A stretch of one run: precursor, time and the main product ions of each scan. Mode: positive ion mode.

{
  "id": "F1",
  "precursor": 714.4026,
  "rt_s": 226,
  "ms2": [[145.071, 21], [151.076, 24], [161.062, 23], [191.069, 20], [221.160, 29], [266.116, 19], [286.709, 20], [301.126, 19], [325.145, 22], [393.225, 22], [423.150, 19], [441.257, 18], [519.185, 18], [576.179, 19], [627.239, 24], [650.765, 20], [651.380, 21], [656.917, 18], [681.379, 20], [686.740, 20], [696.251, 19], [710.769, 23], [710.859, 26], [711.243, 19], [711.931, 81], [712.048, 21], [712.424, 43], [714.393, 100]]
}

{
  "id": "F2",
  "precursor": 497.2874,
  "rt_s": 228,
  "ms2": [[125.093, 18], [133.080, 20], [180.198, 19], [189.056, 19], [210.112, 21], [213.943, 18], [232.124, 23], [235.787, 19], [243.144, 20], [254.138, 24], [271.104, 21], [336.869, 22], [392.200, 19], [438.207, 19], [441.095, 21], [441.147, 29], [462.304, 22], [483.940, 25], [483.990, 18], [484.282, 18], [489.267, 20], [489.963, 33], [491.940, 24], [494.939, 28], [495.279, 32], [497.285, 100]]
}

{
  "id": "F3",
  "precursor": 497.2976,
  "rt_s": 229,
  "ms2": [[133.084, 79], [146.094, 46], [166.081, 44], [177.110, 65], [188.102, 44], [195.842, 41], [210.112, 45], [221.135, 100], [243.153, 46], [254.146, 62], [256.164, 47], [257.816, 47], [265.168, 43], [287.170, 46], [302.118, 54], [314.865, 53], [318.115, 44], [321.164, 43], [331.699, 43], [331.909, 48], [338.859, 41], [345.866, 49], [375.221, 47], [441.168, 51], [441.275, 45], [490.301, 47], [491.287, 48], [495.267, 70]]
}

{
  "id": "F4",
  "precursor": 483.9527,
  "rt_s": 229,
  "ms2": [[117.090, 67], [124.043, 56], [177.101, 79], [188.101, 85], [207.093, 62], [221.134, 73], [227.143, 56], [231.101, 56], [232.125, 66], [251.131, 71], [251.162, 59], [265.837, 89], [274.067, 64], [287.174, 64], [316.134, 59], [340.124, 64], [358.896, 78], [368.432, 74], [385.029, 84], [395.079, 59], [425.175, 60], [446.108, 75], [454.936, 78], [472.773, 58], [476.958, 59], [481.238, 100], [481.939, 78], [482.200, 60]]
}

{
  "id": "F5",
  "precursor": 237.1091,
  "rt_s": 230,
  "ms2": [[111.077, 33], [135.076, 29], [177.948, 19], [190.993, 29], [191.136, 22], [195.097, 39], [195.118, 40], [198.087, 8], [204.160, 31], [206.974, 31], [219.023, 27], [235.201, 29], [237.107, 100]]
}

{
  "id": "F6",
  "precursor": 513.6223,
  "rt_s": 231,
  "ms2": [[133.078, 100], [139.072, 60], [144.073, 56], [155.097, 54], [157.881, 56], [166.086, 54], [177.109, 90], [199.118, 97], [210.112, 96], [213.786, 62], [221.140, 59], [231.141, 55], [243.147, 90], [252.163, 55], [274.176, 60], [291.191, 58], [323.182, 56], [344.188, 69], [362.244, 56], [441.266, 57], [482.271, 62], [491.285, 55], [493.334, 78], [496.220, 57], [504.964, 57], [505.958, 94], [506.267, 60], [511.969, 56]]
}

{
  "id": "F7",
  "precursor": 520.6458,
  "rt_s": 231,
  "ms2": [[133.083, 92], [147.091, 29], [155.095, 53], [177.109, 49], [190.770, 25], [199.125, 46], [210.106, 26], [221.135, 100], [233.126, 28], [234.144, 31], [243.148, 52], [244.150, 27], [252.160, 30], [265.156, 47], [276.153, 27], [300.853, 35], [309.187, 29], [339.045, 26], [341.200, 25], [368.229, 33], [441.285, 26], [482.804, 31], [498.483, 26], [502.329, 28], [511.969, 26], [517.306, 29], [518.632, 26], [518.961, 38]]
}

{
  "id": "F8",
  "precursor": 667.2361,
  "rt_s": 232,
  "ms2": [[208.106, 36], [242.139, 35], [249.091, 35], [324.127, 50], [333.193, 41], [334.066, 35], [336.197, 33], [348.082, 37], [365.223, 39], [368.126, 47], [369.143, 41], [381.171, 40], [389.666, 50], [425.252, 35], [437.079, 41], [459.770, 52], [464.086, 34], [485.032, 44], [572.141, 40], [587.696, 52], [597.954, 37], [619.671, 36], [636.599, 35], [637.427, 44], [648.367, 40], [662.003, 44], [663.417, 35], [667.239, 100]]
}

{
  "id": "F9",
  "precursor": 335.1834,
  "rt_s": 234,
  "ms2": [[95.042, 12], [120.037, 18], [137.052, 14], [147.045, 15], [155.107, 14], [163.117, 17], [167.067, 14], [175.110, 12], [184.990, 13], [212.058, 11], [219.073, 16], [236.111, 13], [239.065, 16], [246.129, 16], [256.163, 15], [265.014, 13], [271.906, 12], [287.090, 14], [287.154, 11], [291.289, 17], [292.190, 11], [293.133, 11], [293.171, 14], [314.155, 12], [319.177, 16], [333.167, 34], [333.193, 12], [335.183, 100]]
}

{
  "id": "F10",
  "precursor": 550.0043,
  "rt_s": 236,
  "ms2": [[133.088, 50], [151.071, 54], [161.055, 50], [177.115, 69], [199.123, 61], [221.132, 66], [243.144, 81], [257.985, 54], [265.169, 49], [276.110, 49], [279.839, 54], [285.689, 50], [335.781, 50], [366.875, 73], [379.170, 70], [383.164, 67], [410.180, 56], [418.154, 62], [423.113, 51], [442.086, 59], [463.794, 62], [472.289, 61], [485.278, 61], [509.478, 56], [535.260, 67], [547.262, 51], [547.297, 100], [548.294, 73]]
}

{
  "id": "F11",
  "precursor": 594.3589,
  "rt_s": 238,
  "ms2": [[149.055, 59], [168.101, 46], [177.111, 67], [181.949, 46], [199.124, 93], [221.137, 57], [287.168, 47], [293.086, 45], [295.701, 44], [333.186, 44], [335.187, 49], [338.203, 46], [417.148, 60], [418.154, 72], [437.208, 50], [458.790, 48], [470.975, 50], [538.470, 47], [549.988, 51], [570.643, 53], [575.345, 67], [577.677, 47], [582.859, 60], [582.940, 50], [591.316, 76], [592.358, 47], [592.706, 73], [594.361, 100]]
}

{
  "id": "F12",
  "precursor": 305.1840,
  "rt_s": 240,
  "ms2": [[114.908, 22], [118.969, 27], [135.109, 42], [137.057, 39], [163.801, 24], [179.110, 33], [181.048, 39], [187.113, 27], [197.972, 39], [208.135, 38], [211.896, 14], [214.077, 38], [240.051, 54], [242.781, 25], [244.816, 19], [245.119, 48], [245.155, 100], [245.299, 32], [246.152, 74], [259.080, 45], [271.169, 30], [275.109, 27], [277.216, 26], [280.096, 27], [293.870, 28], [299.027, 39], [303.108, 27]]
}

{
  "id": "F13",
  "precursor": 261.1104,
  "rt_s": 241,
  "ms2": [[77.966, 13], [109.985, 14], [130.083, 41], [134.998, 14], [141.862, 12], [154.926, 14], [161.024, 19], [174.966, 14], [185.125, 15], [197.083, 18], [199.175, 16], [203.144, 17], [219.096, 15], [220.170, 12], [221.122, 11], [222.987, 10], [223.047, 16], [225.921, 5], [230.267, 15], [233.087, 17], [235.087, 11], [243.128, 17], [243.206, 11], [257.117, 2], [257.877, 7], [259.121, 21], [261.109, 100]]
}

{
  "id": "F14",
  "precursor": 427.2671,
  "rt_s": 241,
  "ms2": [[109.098, 11], [123.074, 15], [163.063, 13], [163.109, 12], [177.110, 15], [177.168, 13], [187.033, 13], [197.080, 13], [259.990, 12], [288.991, 14], [290.065, 11], [310.154, 14], [324.149, 13], [337.157, 11], [361.180, 17], [361.244, 18], [371.951, 12], [377.112, 14], [378.113, 14], [383.129, 12], [407.118, 16], [407.926, 12], [409.116, 16], [425.138, 15], [425.212, 15], [425.248, 13], [425.282, 17], [427.266, 100]]
}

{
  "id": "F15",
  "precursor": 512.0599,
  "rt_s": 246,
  "ms2": [[146.087, 67], [161.130, 58], [177.120, 81], [181.118, 60], [190.112, 75], [218.946, 64], [219.161, 63], [221.116, 100], [227.056, 71], [237.158, 62], [245.149, 64], [247.752, 63], [254.129, 77], [263.019, 58], [267.170, 59], [271.133, 55], [300.674, 74], [308.181, 58], [336.077, 70], [415.132, 56], [434.308, 62], [437.682, 73], [462.279, 55], [479.299, 55], [502.062, 70], [509.215, 60], [509.258, 58], [510.321, 73]]
}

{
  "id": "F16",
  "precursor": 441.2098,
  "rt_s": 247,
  "ms2": [[77.898, 19], [122.060, 18], [127.105, 14], [152.049, 15], [167.067, 17], [168.103, 18], [177.107, 13], [203.002, 16], [219.120, 21], [262.793, 12], [287.204, 12], [290.902, 15], [309.075, 17], [315.197, 15], [321.221, 15], [333.182, 15], [346.143, 13], [357.231, 13], [385.103, 13], [398.249, 15], [400.281, 12], [403.217, 19], [404.664, 23], [421.265, 13], [425.314, 17], [439.228, 24], [439.274, 14], [441.207, 100]]
}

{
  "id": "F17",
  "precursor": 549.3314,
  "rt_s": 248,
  "ms2": [[102.068, 45], [133.084, 45], [146.084, 47], [199.124, 50], [243.156, 47], [249.110, 56], [254.138, 54], [276.159, 49], [279.829, 58], [287.170, 49], [298.150, 47], [309.180, 100], [313.975, 50], [355.251, 46], [381.448, 46], [402.729, 64], [434.524, 77], [459.284, 62], [531.647, 60], [532.551, 49], [532.804, 50], [534.312, 47], [535.531, 51], [535.720, 47], [536.656, 49], [545.079, 47], [547.281, 69], [547.306, 59]]
}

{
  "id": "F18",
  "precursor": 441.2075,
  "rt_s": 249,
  "ms2": [[131.064, 20], [139.070, 20], [146.092, 24], [173.099, 24], [195.112, 25], [201.140, 20], [211.111, 20], [230.077, 20], [251.089, 18], [253.105, 16], [275.053, 16], [277.086, 14], [321.046, 20], [321.217, 18], [327.151, 17], [336.898, 17], [351.212, 15], [357.103, 19], [359.106, 26], [375.205, 20], [381.099, 19], [403.121, 27], [423.248, 15], [425.289, 22], [427.266, 28], [438.120, 16], [439.235, 31], [441.208, 100]]
}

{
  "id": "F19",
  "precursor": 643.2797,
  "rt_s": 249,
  "ms2": [[107.047, 16], [110.037, 18], [137.054, 19], [140.044, 18], [159.083, 19], [168.101, 22], [181.048, 100], [244.131, 19], [260.806, 24], [271.188, 16], [283.078, 29], [283.159, 16], [301.845, 23], [304.207, 19], [318.140, 18], [336.000, 18], [342.053, 21], [343.102, 35], [344.103, 35], [366.212, 16], [373.184, 22], [378.884, 18], [417.153, 16], [419.164, 18], [554.313, 18], [583.680, 20], [641.267, 16], [641.340, 25]]
}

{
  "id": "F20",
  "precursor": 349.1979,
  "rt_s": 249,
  "ms2": [[98.983, 16], [149.097, 17], [195.096, 23], [200.038, 7], [205.054, 10], [209.116, 18], [212.130, 15], [227.008, 17], [233.111, 15], [233.142, 12], [239.246, 5], [253.166, 7], [255.094, 16], [267.898, 12], [275.162, 11], [285.201, 15], [289.137, 6], [289.174, 15], [294.211, 10], [306.154, 13], [313.165, 8], [341.189, 19], [347.177, 14], [347.234, 14], [349.195, 100]]
}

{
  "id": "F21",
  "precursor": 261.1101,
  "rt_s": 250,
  "ms2": [[130.961, 8], [133.097, 11], [170.028, 10], [179.144, 7], [201.008, 7], [201.146, 7], [202.166, 7], [219.011, 9], [223.823, 3], [225.087, 7], [232.104, 13], [239.123, 9], [242.214, 8], [259.086, 9], [259.125, 8], [259.170, 8], [261.107, 100]]
}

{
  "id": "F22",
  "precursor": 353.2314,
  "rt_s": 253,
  "ms2": [[99.118, 23], [123.076, 15], [135.114, 15], [160.124, 11], [161.133, 18], [187.143, 15], [200.805, 6], [218.179, 10], [224.118, 12], [235.066, 19], [235.811, 14], [244.169, 15], [259.182, 10], [259.275, 5], [267.163, 10], [271.169, 18], [280.989, 12], [295.233, 12], [311.021, 12], [311.129, 10], [319.195, 12], [335.173, 14], [338.247, 13], [351.169, 24], [351.214, 16], [353.230, 100]]
}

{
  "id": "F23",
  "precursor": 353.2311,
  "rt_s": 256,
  "ms2": [[125.053, 6], [144.056, 17], [146.123, 5], [151.039, 15], [151.074, 17], [157.094, 15], [167.108, 10], [218.169, 16], [273.017, 17], [276.735, 11], [310.196, 21], [312.816, 3], [330.174, 14], [336.182, 17], [343.044, 20], [351.137, 12], [351.221, 28], [351.284, 17], [353.227, 100]]
}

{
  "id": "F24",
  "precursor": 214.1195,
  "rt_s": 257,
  "ms2": [[119.117, 27], [127.028, 27], [152.096, 22], [194.110, 37], [199.161, 41], [214.117, 100]]
}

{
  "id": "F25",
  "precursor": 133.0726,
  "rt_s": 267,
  "ms2": [[98.088, 14], [105.070, 27], [116.106, 3], [118.044, 16], [124.014, 24], [131.052, 17], [131.100, 17], [133.073, 100]]
}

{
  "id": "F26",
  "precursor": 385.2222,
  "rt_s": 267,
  "ms2": [[149.089, 46], [167.067, 100], [170.039, 50], [175.105, 49], [199.091, 41], [207.060, 39], [211.108, 63], [217.054, 55], [227.128, 41], [240.075, 54], [248.062, 45], [281.029, 39], [292.112, 54], [293.014, 48], [300.162, 45], [311.150, 57], [323.085, 51], [323.279, 62], [337.154, 54], [355.113, 39], [365.234, 40], [365.405, 37], [367.226, 39], [368.199, 44], [369.173, 57], [369.231, 49], [383.199, 51], [383.687, 62]]
}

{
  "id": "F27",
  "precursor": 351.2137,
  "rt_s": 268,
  "ms2": [[143.103, 22], [158.078, 19], [177.001, 25], [192.036, 18], [203.135, 12], [221.152, 12], [223.148, 20], [230.035, 13], [231.020, 18], [232.019, 24], [246.166, 15], [246.198, 4], [257.155, 21], [263.125, 15], [271.103, 12], [273.211, 10], [289.117, 5], [289.140, 12], [291.137, 15], [293.103, 18], [306.820, 22], [323.164, 21], [330.182, 18], [333.150, 17], [344.195, 21], [346.985, 23], [349.197, 46], [351.211, 100]]
}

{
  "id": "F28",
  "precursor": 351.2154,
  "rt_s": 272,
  "ms2": [[125.089, 17], [157.116, 19], [164.079, 15], [164.898, 7], [211.111, 17], [217.078, 17], [229.154, 17], [238.072, 10], [261.108, 17], [265.069, 15], [278.118, 21], [304.134, 21], [310.140, 25], [313.179, 16], [316.194, 13], [317.122, 21], [318.161, 5], [318.243, 13], [333.164, 16], [335.307, 17], [341.229, 14], [345.122, 13], [348.346, 7], [349.134, 16], [349.196, 41], [349.226, 21], [351.212, 100]]
}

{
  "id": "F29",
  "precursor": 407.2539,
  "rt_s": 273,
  "ms2": [[99.035, 80], [101.051, 72], [139.058, 70], [141.018, 72], [190.064, 80], [211.105, 100], [213.131, 69], [227.167, 82], [229.139, 56], [240.149, 66], [243.128, 80], [271.244, 52], [283.148, 56], [289.174, 85], [293.079, 75], [312.166, 74], [336.179, 57], [337.103, 62], [344.291, 70], [345.182, 64], [348.005, 64], [350.206, 69], [363.218, 56], [375.228, 80], [387.241, 82], [396.678, 72], [405.178, 54], [405.241, 69]]
}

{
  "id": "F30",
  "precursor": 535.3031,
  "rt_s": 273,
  "ms2": [[88.985, 52], [102.064, 47], [115.075, 41], [124.076, 81], [155.092, 78], [177.107, 97], [196.075, 41], [212.136, 46], [216.867, 41], [221.132, 45], [233.783, 54], [280.146, 42], [316.860, 66], [328.167, 42], [339.130, 41], [353.151, 43], [356.821, 54], [358.677, 46], [375.224, 50], [379.213, 47], [379.725, 50], [415.260, 41], [435.283, 40], [435.857, 46], [441.256, 42], [502.330, 40], [517.301, 45], [533.289, 100]]
}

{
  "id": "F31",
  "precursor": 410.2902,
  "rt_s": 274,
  "ms2": [[91.047, 20], [113.882, 15], [123.041, 19], [167.104, 18], [169.119, 16], [187.153, 19], [193.122, 15], [211.135, 16], [229.136, 17], [234.158, 18], [241.140, 15], [268.162, 19], [286.874, 17], [293.260, 18], [303.087, 18], [312.148, 18], [317.250, 17], [330.373, 15], [341.167, 18], [355.229, 22], [359.295, 15], [365.215, 17], [373.027, 16], [373.226, 16], [375.205, 20], [408.233, 16], [408.285, 33], [410.288, 100]]
}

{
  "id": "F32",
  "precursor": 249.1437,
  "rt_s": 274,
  "ms2": [[83.110, 22], [121.088, 18], [123.039, 42], [126.887, 3], [156.197, 31], [164.056, 31], [187.993, 7], [192.984, 30], [204.075, 22], [229.196, 33], [230.119, 34], [232.077, 31], [247.128, 100], [249.146, 92]]
}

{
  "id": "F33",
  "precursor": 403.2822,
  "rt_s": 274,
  "ms2": [[115.141, 36], [173.076, 22], [189.009, 25], [209.111, 20], [210.116, 24], [226.215, 100], [227.216, 50], [228.233, 17], [237.147, 36], [240.223, 21], [243.961, 19], [253.990, 19], [261.041, 24], [270.242, 25], [271.139, 17], [285.087, 24], [309.097, 25], [319.188, 23], [323.207, 14], [357.269, 29], [365.238, 25], [373.150, 19], [385.253, 43], [386.139, 17], [387.238, 21], [395.324, 22], [401.154, 24], [401.225, 21]]
}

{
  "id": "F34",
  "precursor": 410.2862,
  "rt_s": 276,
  "ms2": [[123.045, 61], [125.093, 67], [137.054, 67], [141.093, 56], [195.093, 51], [214.814, 56], [235.088, 70], [242.180, 54], [280.943, 56], [281.179, 60], [293.243, 70], [328.138, 81], [337.242, 47], [339.218, 50], [347.203, 49], [348.009, 44], [363.191, 100], [373.226, 54], [379.209, 79], [391.247, 50], [392.248, 49], [392.350, 57], [393.226, 60], [394.308, 53], [401.708, 64], [408.111, 47], [408.244, 50], [410.290, 57]]
}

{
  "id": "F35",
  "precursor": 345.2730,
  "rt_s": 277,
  "ms2": [[161.128, 27], [183.044, 18], [214.846, 13], [225.972, 21], [226.215, 100], [226.996, 10], [227.223, 54], [228.215, 15], [235.958, 11], [238.131, 22], [263.206, 15], [266.110, 22], [284.194, 20], [285.175, 18], [292.194, 8], [294.300, 9], [298.150, 16], [299.261, 22], [304.083, 21], [307.252, 19], [308.198, 22], [310.249, 6], [315.755, 18], [325.354, 5], [327.176, 15], [327.205, 13], [345.276, 75]]
}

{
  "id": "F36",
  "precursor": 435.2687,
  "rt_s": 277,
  "ms2": [[121.060, 20], [163.074, 18], [236.132, 16], [237.084, 16], [247.098, 25], [255.037, 13], [266.006, 24], [271.149, 18], [290.143, 16], [303.157, 15], [314.212, 20], [325.243, 16], [329.390, 22], [347.218, 18], [351.216, 12], [362.198, 15], [372.231, 12], [375.159, 16], [377.127, 16], [408.759, 22], [415.238, 15], [417.146, 16], [417.262, 26], [420.469, 12], [421.470, 27], [433.216, 52], [433.254, 68], [435.269, 100]]
}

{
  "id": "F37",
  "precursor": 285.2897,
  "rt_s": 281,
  "ms2": [[112.983, 16], [125.829, 20], [128.922, 13], [141.960, 13], [151.081, 14], [166.084, 20], [194.105, 18], [224.977, 18], [239.062, 15], [240.231, 53], [241.223, 17], [254.240, 12], [260.109, 14], [266.107, 21], [267.193, 11], [278.101, 8], [285.287, 100]]
}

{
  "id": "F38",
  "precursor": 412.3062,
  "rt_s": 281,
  "ms2": [[93.891, 22], [109.100, 16], [119.080, 20], [139.079, 14], [154.093, 17], [155.100, 19], [208.057, 15], [209.081, 22], [241.140, 24], [277.140, 15], [305.163, 20], [330.182, 18], [352.986, 28], [353.184, 15], [353.255, 18], [355.015, 14], [357.280, 12], [370.126, 19], [377.263, 14], [377.297, 17], [379.240, 18], [387.219, 14], [393.016, 14], [393.241, 25], [400.680, 19], [406.814, 17], [410.289, 18], [412.308, 100]]
}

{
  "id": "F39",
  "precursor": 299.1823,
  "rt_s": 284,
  "ms2": [[104.131, 9], [105.072, 12], [125.053, 8], [147.116, 10], [159.101, 11], [159.166, 2], [160.948, 8], [174.945, 7], [184.049, 10], [208.983, 8], [227.065, 11], [240.230, 27], [241.236, 8], [242.133, 6], [254.243, 11], [256.001, 8], [257.245, 24], [258.257, 11], [263.761, 13], [264.243, 8], [273.919, 8], [283.188, 16], [284.845, 10], [295.325, 6], [297.178, 8], [297.206, 4], [297.236, 13], [299.181, 100]]
}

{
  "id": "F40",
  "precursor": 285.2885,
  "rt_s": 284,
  "ms2": [[93.065, 34], [107.054, 39], [120.904, 26], [165.090, 26], [167.137, 26], [174.087, 40], [184.092, 11], [188.113, 33], [200.109, 19], [206.016, 21], [240.230, 45], [243.119, 43], [266.159, 20], [267.159, 29], [280.349, 26], [283.182, 24], [283.721, 12], [285.287, 100]]
}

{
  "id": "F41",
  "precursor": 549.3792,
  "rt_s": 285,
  "ms2": [[98.971, 34], [131.068, 36], [131.084, 30], [189.089, 36], [241.981, 32], [249.116, 29], [251.122, 38], [253.109, 27], [253.159, 27], [257.813, 36], [288.001, 28], [291.198, 34], [291.232, 39], [311.143, 37], [326.162, 28], [344.047, 28], [377.231, 34], [396.179, 32], [414.261, 32], [435.167, 27], [481.249, 30], [495.546, 36], [537.846, 28], [539.514, 40], [541.276, 38], [547.253, 47], [547.288, 31], [547.350, 100]]
}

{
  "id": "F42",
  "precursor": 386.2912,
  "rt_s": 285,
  "ms2": [[114.968, 15], [136.943, 16], [139.105, 13], [144.085, 22], [145.100, 19], [146.046, 19], [169.093, 27], [226.143, 13], [227.098, 23], [239.136, 14], [245.109, 19], [248.115, 19], [256.910, 15], [260.129, 25], [279.204, 19], [294.242, 20], [309.300, 15], [311.906, 23], [323.959, 15], [327.209, 12], [340.073, 16], [361.839, 15], [371.226, 14], [376.274, 15], [377.135, 14], [384.194, 15], [384.237, 19], [386.288, 100]]
}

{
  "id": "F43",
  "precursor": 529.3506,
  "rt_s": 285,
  "ms2": [[121.117, 27], [162.954, 22], [165.093, 20], [239.022, 20], [247.063, 19], [273.060, 21], [293.195, 29], [296.849, 21], [301.102, 24], [309.797, 26], [324.185, 22], [332.065, 22], [341.652, 26], [343.059, 21], [413.245, 21], [453.235, 23], [457.346, 21], [471.239, 24], [471.878, 19], [477.254, 20], [483.290, 22], [492.194, 23], [511.371, 19], [526.297, 20], [527.271, 20], [527.340, 24], [527.407, 26], [529.347, 100]]
}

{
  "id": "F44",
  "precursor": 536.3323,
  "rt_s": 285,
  "ms2": [[111.078, 47], [134.086, 49], [134.998, 49], [177.070, 43], [184.067, 75], [225.207, 48], [241.071, 53], [241.140, 48], [267.166, 64], [301.838, 64], [363.195, 51], [375.209, 49], [378.172, 48], [386.377, 58], [419.236, 82], [428.901, 87], [434.151, 55], [482.573, 62], [502.111, 45], [511.132, 43], [515.122, 61], [516.247, 46], [519.338, 49], [521.383, 48], [530.144, 49], [533.304, 64], [534.325, 48], [536.329, 100]]
}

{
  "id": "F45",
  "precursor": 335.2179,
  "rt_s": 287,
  "ms2": [[103.062, 5], [127.833, 12], [209.752, 12], [217.089, 8], [220.014, 12], [223.086, 8], [255.123, 9], [266.061, 7], [277.173, 12], [279.227, 13], [294.058, 8], [307.737, 10], [310.901, 12], [313.884, 11], [319.152, 6], [331.264, 5], [333.165, 9], [333.206, 27], [335.216, 100]]
}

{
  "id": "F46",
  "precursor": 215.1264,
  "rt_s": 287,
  "ms2": [[101.940, 86], [105.053, 63], [136.919, 62], [165.044, 95], [176.996, 70], [179.139, 51], [181.826, 92], [193.111, 84], [197.100, 87], [198.124, 63], [202.118, 100], [204.121, 83]]
}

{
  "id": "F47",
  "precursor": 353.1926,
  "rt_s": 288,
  "ms2": [[97.923, 11], [147.019, 35], [179.104, 41], [181.065, 49], [222.121, 61], [222.142, 16], [253.100, 35], [253.990, 46], [261.212, 20], [275.139, 14], [287.117, 52], [293.175, 33], [301.178, 21], [301.240, 37], [313.176, 33], [335.308, 42], [336.212, 35], [344.133, 55], [346.196, 47], [351.149, 27], [351.220, 47], [353.192, 100]]
}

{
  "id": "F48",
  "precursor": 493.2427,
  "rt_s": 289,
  "ms2": [[95.082, 11], [109.102, 14], [125.089, 14], [139.047, 12], [164.934, 11], [172.087, 13], [199.150, 16], [229.082, 12], [236.132, 11], [243.156, 14], [245.206, 19], [246.107, 16], [265.179, 15], [277.146, 14], [277.789, 13], [281.256, 11], [283.128, 14], [295.226, 14], [306.036, 14], [368.983, 14], [382.013, 12], [384.112, 22], [400.062, 12], [408.147, 12], [433.219, 13], [481.742, 15], [491.249, 15], [493.238, 100]]
}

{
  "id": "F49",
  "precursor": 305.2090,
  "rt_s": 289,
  "ms2": [[105.041, 19], [107.041, 15], [113.053, 22], [125.936, 9], [137.052, 21], [145.914, 24], [148.893, 19], [162.094, 18], [183.025, 15], [191.136, 21], [201.146, 16], [203.022, 18], [218.008, 12], [242.186, 22], [245.000, 9], [247.135, 16], [262.006, 14], [267.993, 17], [272.028, 21], [283.148, 20], [285.272, 18], [289.137, 18], [289.181, 27], [295.113, 23], [303.099, 15], [303.191, 21], [305.209, 100]]
}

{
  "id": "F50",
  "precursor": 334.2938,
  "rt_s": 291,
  "ms2": [[93.952, 15], [124.012, 18], [131.084, 18], [135.116, 12], [137.059, 16], [147.038, 13], [203.067, 12], [214.155, 12], [243.125, 14], [243.212, 14], [262.157, 15], [268.257, 15], [270.252, 12], [273.013, 14], [277.083, 14], [279.231, 14], [280.269, 15], [287.123, 13], [291.120, 13], [293.150, 14], [295.137, 18], [298.274, 13], [299.278, 30], [307.765, 12], [316.284, 100], [317.285, 12], [318.210, 13], [334.293, 86]]
}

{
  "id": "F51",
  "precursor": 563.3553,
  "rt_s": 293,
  "ms2": [[90.935, 35], [124.071, 34], [125.091, 29], [176.113, 39], [223.136, 32], [236.934, 30], [279.088, 35], [304.117, 31], [314.004, 43], [342.145, 30], [349.234, 31], [381.235, 31], [389.246, 49], [399.223, 39], [427.188, 39], [436.309, 34], [437.233, 34], [442.161, 35], [466.275, 32], [469.085, 32], [469.137, 35], [470.107, 32], [489.297, 37], [552.262, 35], [560.420, 34], [561.273, 66], [561.334, 49], [563.352, 100]]
}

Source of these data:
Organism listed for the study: Homo sapiens
MS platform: maXis
Data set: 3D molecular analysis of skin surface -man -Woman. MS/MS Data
